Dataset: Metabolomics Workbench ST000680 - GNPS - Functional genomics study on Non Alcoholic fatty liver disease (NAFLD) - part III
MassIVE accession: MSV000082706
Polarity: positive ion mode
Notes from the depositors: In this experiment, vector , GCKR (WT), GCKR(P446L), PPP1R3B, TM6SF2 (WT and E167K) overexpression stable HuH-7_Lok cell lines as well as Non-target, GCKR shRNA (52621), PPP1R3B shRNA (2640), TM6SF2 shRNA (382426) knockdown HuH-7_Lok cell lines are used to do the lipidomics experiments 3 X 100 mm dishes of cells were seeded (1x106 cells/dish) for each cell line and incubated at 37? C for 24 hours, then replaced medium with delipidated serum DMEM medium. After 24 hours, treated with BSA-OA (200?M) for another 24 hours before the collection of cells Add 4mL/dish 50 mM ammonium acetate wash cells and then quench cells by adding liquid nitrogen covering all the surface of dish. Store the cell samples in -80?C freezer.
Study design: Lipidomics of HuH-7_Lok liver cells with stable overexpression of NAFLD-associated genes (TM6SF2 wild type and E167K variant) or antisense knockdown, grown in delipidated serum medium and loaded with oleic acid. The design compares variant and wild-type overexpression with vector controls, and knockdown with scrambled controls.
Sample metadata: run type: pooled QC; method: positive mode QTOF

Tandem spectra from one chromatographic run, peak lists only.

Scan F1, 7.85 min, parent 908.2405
207.0326 <8>; 223.0617 <15>; 266.9976 <19>; 281.0526 <51>; 297.0862 <21>; 341.0155 <53>; 355.0679 <179>; 371.1006 <180>; 429.0888 <79>; 445.1183 <137>; 447.1069 <7>; 503.1137 <9>; 519.1382 <22>; 521.1143 <10>; 850.6595 <27>; 850.6885 <14>; 876.6697 <7>; 908.2340 <1000>

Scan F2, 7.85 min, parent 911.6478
184.0760 <25>; 282.0443 <12>; 344.0094 <13>; 355.0681 <14>; 356.0717 <21>; 372.0918 <15>; 373.0990 <13>; 447.0984 <22>; 556.3372 <36>; 615.4055 <23>; 792.5358 <14>; 824.6297 <29>; 853.6815 <343>; 911.6492 <1000>

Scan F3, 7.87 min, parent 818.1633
86.0967 <37>; 184.0735 <1000>; 185.0781 <276>; 186.0761 <81>; 637.6230 <133>; 655.6343 <45>; 655.6592 <40>; 753.5638 <64>; 759.5237 <48>; 759.5712 <65>; 759.6016 <48>; 760.5566 <116>; 760.5902 <156>; 764.5933 <113>; 799.7156 <33>; 801.6926 <66>; 811.6469 <150>; 811.6760 <139>; 812.6516 <67>; 812.7008 <50>; 815.0957 <33>; 815.6882 <33>; 815.7386 <50>; 818.1611 <425>

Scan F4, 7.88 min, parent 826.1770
184.0724 <841>; 262.2556 <50>; 612.5900 <65>; 640.5828 <57>; 641.5827 <117>; 641.6196 <96>; 642.6080 <703>; 643.6065 <133>; 646.6257 <95>; 765.5964 <208>; 766.5467 <52>; 766.5992 <1000>; 767.5430 <41>; 767.5863 <117>; 767.6176 <83>; 791.6019 <42>; 808.6589 <288>; 808.6987 <71>; 814.6755 <50>; 815.6821 <53>; 816.7406 <43>; 823.6956 <86>; 824.6694 <212>; 826.1739 <177>

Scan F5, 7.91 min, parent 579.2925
301.1409 <1000>; 579.2983 <139>

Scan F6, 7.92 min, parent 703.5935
59.0607 <38>; 59.0707 <64>; 184.0700 <601>; 335.2298 <176>; 369.3466 <1000>; 369.3824 <32>; 429.3641 <34>; 685.5490 <434>

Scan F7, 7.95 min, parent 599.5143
59.0638 <80>; 231.1024 <183>; 314.2714 <14>; 564.4878 <19>; 564.5085 <132>; 599.5134 <1000>

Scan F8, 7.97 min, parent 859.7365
184.0735 <150>; 801.6802 <1000>; 859.7242 <343>

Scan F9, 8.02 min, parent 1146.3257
221.0844 <14>; 223.0632 <8>; 266.9993 <20>; 281.0509 <55>; 295.1030 <8>; 297.0843 <13>; 341.0182 <61>; 355.0708 <196>; 371.1022 <186>; 415.0374 <12>; 429.0893 <162>; 445.1203 <139>; 503.1080 <58>; 519.1371 <31>; 577.1298 <16>; 651.1463 <10>; 741.1948 <7>; 873.1944 <7>; 889.2357 <8>; 1095.2557 <17>; 1111.2880 <194>; 1146.3253 <1000>

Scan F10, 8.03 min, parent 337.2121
59.0633 <1000>; 279.0891 <121>; 319.1705 <34>; 337.2157 <575>

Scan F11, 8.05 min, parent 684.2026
147.0658 <15>; 207.0327 <30>; 221.0831 <59>; 266.9978 <24>; 281.0507 <32>; 295.1019 <14>; 341.0172 <183>; 355.0696 <127>; 400.9843 <23>; 429.0882 <298>; 475.0009 <9>; 489.0527 <11>; 684.2007 <1000>

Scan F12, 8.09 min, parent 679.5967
59.0628 <141>; 133.0847 <7>; 263.2407 <9>; 369.3500 <5>; 379.2644 <6>; 379.2868 <6>; 380.2897 <27>; 381.3018 <13>; 382.3010 <25>; 490.4059 <10>; 602.5170 <10>; 602.5662 <11>; 607.3898 <18>; 662.4471 <5>; 662.5563 <10>; 663.4567 <32>; 677.4133 <11>; 679.5973 <1000>

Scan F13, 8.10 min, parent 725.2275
59.0651 <99>; 327.2411 <35>; 335.1309 <84>; 496.2559 <29>; 609.4063 <32>; 643.5068 <193>; 643.5346 <449>; 664.4539 <51>; 665.4675 <84>; 725.2278 <1000>

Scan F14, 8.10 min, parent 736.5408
59.0650 <5>; 74.0986 <34>; 179.0052 <23>; 369.3481 <112>; 379.3115 <8>; 431.2600 <23>; 431.2967 <14>; 437.3126 <14>; 463.3359 <19>; 463.3487 <9>; 569.4808 <10>; 569.5110 <21>; 577.5105 <63>; 603.5287 <37>; 663.4410 <22>; 701.5652 <43>; 701.5956 <35>; 719.4242 <18>; 719.5698 <40>; 719.6040 <29>; 736.5404 <1000>

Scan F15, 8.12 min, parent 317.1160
256.9644 <334>; 281.2000 <58>; 317.1119 <1000>

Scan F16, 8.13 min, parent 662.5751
269.2328 <39>; 287.2355 <263>; 339.2932 <74>; 339.3010 <44>; 341.3050 <541>; 361.2750 <76>; 627.5355 <989>; 645.5103 <91>; 645.5410 <319>; 645.5587 <149>; 662.5775 <1000>

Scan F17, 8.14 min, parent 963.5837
184.0794 <61>; 685.4366 <1000>; 756.5359 <81>; 756.5739 <35>; 815.7066 <48>; 859.6592 <353>; 876.6754 <44>; 876.7081 <60>; 876.7281 <37>; 878.7174 <37>; 904.7078 <114>; 905.6616 <92>; 905.6932 <314>; 905.7178 <91>; 905.7468 <104>; 909.8030 <38>; 963.5693 <237>

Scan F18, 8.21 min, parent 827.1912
184.0720 <311>; 654.6083 <146>; 655.6147 <116>; 778.5994 <279>; 779.6152 <181>; 815.6962 <1000>; 816.6969 <907>; 827.1812 <389>

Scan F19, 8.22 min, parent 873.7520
184.0723 <127>; 815.6962 <1000>; 873.7467 <224>

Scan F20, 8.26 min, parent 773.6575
264.2685 <45>; 392.3895 <25>; 614.6216 <221>; 632.6316 <806>; 712.6030 <39>; 755.6399 <115>; 773.6461 <1000>

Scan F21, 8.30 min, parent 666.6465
59.0623 <30>; 311.2936 <16>; 337.2768 <13>; 369.3373 <48>; 369.3538 <28>; 448.3863 <16>; 496.2693 <13>; 497.2776 <44>; 498.2717 <32>; 553.3256 <16>; 554.3335 <47>; 609.3985 <33>; 610.4052 <57>; 617.5880 <14>; 630.6198 <17>; 631.5609 <412>; 631.6553 <28>; 648.6203 <160>; 649.5542 <36>; 649.5853 <13>; 666.6425 <1000>

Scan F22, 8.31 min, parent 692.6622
59.0625 <60>; 301.1420 <132>; 302.1437 <92>; 413.2642 <314>; 414.2674 <454>; 577.5227 <24>; 616.6008 <29>; 692.6626 <1000>

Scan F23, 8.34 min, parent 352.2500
74.0978 <1000>; 279.0885 <96>

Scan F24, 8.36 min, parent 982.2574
266.9969 <21>; 281.0523 <37>; 297.0831 <13>; 297.0991 <11>; 341.0202 <45>; 355.0676 <177>; 371.0977 <161>; 371.1272 <17>; 429.0898 <85>; 445.1190 <127>; 503.1128 <15>; 519.1382 <19>; 595.1453 <9>; 863.6449 <9>; 880.6845 <9>; 880.7012 <11>; 895.7053 <9>; 900.6586 <9>; 900.6904 <7>; 900.7242 <7>; 922.6371 <7>; 929.7439 <20>; 964.7548 <16>; 982.2562 <1000>

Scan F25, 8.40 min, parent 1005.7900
280.2617 <54>; 282.2783 <319>; 308.2921 <239>; 391.2789 <37>; 583.5026 <82>; 583.5231 <43>; 609.5151 <159>; 609.5518 <37>; 727.5367 <83>; 727.5649 <49>; 748.5179 <45>; 748.5429 <59>; 988.7692 <1000>; 1005.7938 <730>

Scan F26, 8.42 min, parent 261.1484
98.9749 <1000>; 99.9805 <245>; 142.0299 <293>; 149.0997 <100>; 158.9969 <206>; 159.9939 <673>; 160.0362 <207>

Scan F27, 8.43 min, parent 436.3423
88.1104 <25>; 149.0225 <541>; 167.0338 <60>; 279.1551 <66>; 377.1008 <77>; 377.1310 <77>; 391.2791 <816>; 391.2971 <131>; 419.2949 <54>; 419.3171 <122>; 436.3415 <1000>

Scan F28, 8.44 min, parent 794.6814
86.0949 <26>; 88.1098 <22>; 132.1392 <331>; 184.0720 <106>; 264.2703 <77>; 447.0034 <25>; 493.3961 <33>; 495.3951 <13>; 521.3997 <27>; 614.6223 <66>; 616.6264 <66>; 735.5235 <24>; 777.6241 <17>; 777.6792 <41>; 777.7363 <25>; 794.6874 <1000>

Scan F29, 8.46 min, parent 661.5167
301.1447 <67>; 369.3575 <9>; 383.1276 <19>; 605.5596 <42>; 643.5634 <12>; 643.5964 <72>; 643.6314 <12>; 661.5168 <1000>

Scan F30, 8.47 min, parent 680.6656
59.0621 <33>; 381.2992 <33>; 383.3150 <44>; 439.2001 <37>; 495.2635 <172>; 551.3239 <211>; 607.3865 <320>; 663.4498 <1000>; 680.6624 <337>
